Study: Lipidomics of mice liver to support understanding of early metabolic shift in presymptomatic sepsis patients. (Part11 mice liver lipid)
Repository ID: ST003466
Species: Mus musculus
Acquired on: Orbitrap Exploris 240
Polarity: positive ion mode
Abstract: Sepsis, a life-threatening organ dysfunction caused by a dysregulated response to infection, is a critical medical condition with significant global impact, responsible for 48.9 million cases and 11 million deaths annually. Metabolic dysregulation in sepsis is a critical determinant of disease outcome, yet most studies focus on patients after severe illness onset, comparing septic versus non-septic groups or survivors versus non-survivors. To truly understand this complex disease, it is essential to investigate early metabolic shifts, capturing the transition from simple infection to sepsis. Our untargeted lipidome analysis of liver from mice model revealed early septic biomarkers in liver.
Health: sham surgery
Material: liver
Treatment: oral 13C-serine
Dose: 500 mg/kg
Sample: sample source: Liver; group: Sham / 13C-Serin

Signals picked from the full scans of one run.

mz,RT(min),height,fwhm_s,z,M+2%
243.183,0.55,1.5e7,3,2,-
485.359,0.55,1.1e7,3,1,4
384.772,0.56,8.1e6,3,2,-
346.222,0.56,1.6e6,3,-,-
202.180,0.57,2.2e7,3,1,-
302.196,0.57,1.9e6,3,1,-
344.228,0.57,1.5e6,3,-,-
316.212,0.58,4.4e7,3,1,2
300.217,0.58,5.1e6,3,-,-
272.186,0.58,4.0e6,3,-,-
230.175,0.58,2.4e6,3,-,-
283.175,0.58,2.3e6,3,1,-
279.116,0.59,3.9e7,3,1,-
599.390,0.59,1.8e7,3,1,-
300.199,0.59,8.4e6,3,2,-
526.361,0.59,2.2e6,5,2,-
321.128,0.59,1.7e6,3,-,-
221.111,0.61,1.5e8,3,1,5
513.353,0.61,4.9e6,3,-,-
460.255,0.61,1.7e6,3,-,-
220.089,0.62,2.1e7,3,1,32
202.078,0.62,1.6e7,3,1,-
441.788,0.62,7.2e6,3,2,-
239.097,0.62,2.8e6,3,-,-
882.570,0.62,2.8e6,2,1,-
203.086,0.62,2.3e6,4,-,-
240.080,0.62,1.8e6,3,-,-
238.099,0.63,7.3e8,4,1,32
207.057,0.63,3.2e7,3,1,28
358.259,0.63,1.8e6,3,-,-
224.084,0.64,3.6e6,3,1,36
317.132,0.64,2.2e6,3,-,-
430.243,0.65,1.8e7,3,1,4
583.377,0.65,2.2e6,5,2,-
367.269,0.66,1.6e6,3,-,-
375.210,0.66,1.5e6,3,1,-
344.207,0.67,4.3e6,3,1,-
713.422,0.69,6.6e6,4,1,10
357.215,0.69,1.6e6,4,2,-
205.079,0.71,6.2e7,3,1,4
471.073,0.71,6.2e6,3,-,-
267.001,0.71,4.5e6,3,-,-
473.071,0.71,3.3e6,3,-,-
268.999,0.71,1.8e6,3,-,-
449.349,0.73,2.6e7,3,1,-
393.286,0.73,1.5e7,3,1,-
376.259,0.73,1.0e7,3,1,-
627.385,0.73,2.4e6,3,-,-
477.380,0.73,2.1e6,4,-,-
421.317,0.73,1.9e6,3,-,-
453.167,0.74,2.1e7,3,1,7
437.193,0.74,1.2e7,5,1,-
652.303,0.74,2.6e6,3,1,44
415.211,0.75,5.4e8,3,1,4
488.301,0.75,2.7e8,3,1,6
460.269,0.75,2.0e8,4,1,5
432.238,0.75,1.6e8,3,1,4
474.285,0.75,4.6e7,4,1,5
458.254,0.75,1.9e7,3,1,-
202.078,0.75,1.9e7,3,1,-
846.442,0.75,1.7e7,3,1,18
281.138,0.75,1.4e7,3,1,-
295.118,0.75,8.5e6,3,1,-
397.201,0.75,7.8e6,3,1,-
502.316,0.75,5.0e6,3,1,-
203.086,0.75,4.8e6,3,-,-
446.254,0.75,3.6e6,4,1,-
516.332,0.75,2.8e6,3,1,-
867.372,0.75,2.8e6,3,-,-
299.121,0.75,2.7e6,3,-,-
736.353,0.75,2.5e6,3,1,-
473.264,0.75,1.9e6,3,-,-
483.249,0.75,1.6e6,3,-,-
514.297,0.76,1.9e6,4,1,-
223.064,0.76,1.5e6,3,-,-
250.119,0.77,6.6e6,3,1,-
498.804,0.77,3.4e6,3,-,-
250.100,0.78,1.9e6,3,-,-
245.111,0.87,3.0e6,3,1,4
223.064,0.88,1.9e6,3,-,-
506.267,0.89,1.8e6,3,1,29
433.178,0.89,1.7e6,3,1,31
266.150,0.89,1.6e6,3,1,-
542.324,0.89,1.5e6,4,1,8
518.324,0.94,3.3e6,5,1,9
568.340,0.99,1.9e8,4,1,9
590.322,0.99,6.1e6,5,1,9
526.293,1.03,2.3e7,3,1,11
582.296,1.03,5.4e6,4,1,-
606.295,1.03,1.7e6,5,-,-
544.340,1.04,3.0e8,4,1,7
566.322,1.04,1.4e7,3,1,-
1087.675,1.04,2.1e6,3,-,-
628.292,1.04,1.5e6,3,1,47
494.324,1.05,4.2e6,4,1,-
202.078,1.06,7.1e6,5,1,-
1039.673,1.06,3.5e6,2,1,-
1063.679,1.06,2.6e6,3,1,-
520.340,1.07,3.8e8,3,1,7
542.322,1.07,1.5e7,4,1,-
